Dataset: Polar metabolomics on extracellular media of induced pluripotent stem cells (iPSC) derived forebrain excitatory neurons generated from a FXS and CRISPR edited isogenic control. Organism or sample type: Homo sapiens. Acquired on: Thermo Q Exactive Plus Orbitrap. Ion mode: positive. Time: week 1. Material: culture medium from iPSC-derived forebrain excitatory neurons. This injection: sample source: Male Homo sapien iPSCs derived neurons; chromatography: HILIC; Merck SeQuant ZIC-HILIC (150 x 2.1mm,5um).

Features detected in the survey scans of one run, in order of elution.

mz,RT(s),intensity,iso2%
213.148,861,2.0e4,-
131.090,861,1.7e4,-
112.112,863,4.1e4,-
79.022,863,2.5e4,-
188.107,863,2.2e4,-
228.123,863,2.1e4,-
106.051,863,1.9e4,-
95.061,864,4.5e5,-
119.086,864,1.3e5,-
316.188,864,3.0e4,-
146.092,865,3.2e4,-
126.128,865,1.8e4,-
147.076,867,2.0e4,-
154.948,868,3.6e4,-
118.092,868,3.2e4,-
128.144,868,3.0e4,-
235.080,868,2.2e4,-
141.051,870,2.5e5,-
118.082,870,6.6e4,-
200.201,870,3.0e4,-
140.071,870,2.5e4,-
118.099,870,2.2e4,-
146.137,870,1.9e4,-
198.124,870,1.8e4,-
127.098,871,2.9e5,-
118.083,871,5.8e4,-
74.077,871,2.7e4,-
113.060,871,2.6e4,-
180.138,871,2.4e4,-
146.060,871,2.1e4,-
100.112,873,4.8e5,-
120.091,873,4.8e4,-
118.075,873,2.9e4,-
200.165,873,2.2e4,-
296.926,873,2.0e4,-
130.032,873,1.9e4,-
97.085,873,1.8e4,-
153.091,874,2.1e4,-
170.925,874,2.1e4,-
124.004,874,2.0e4,-
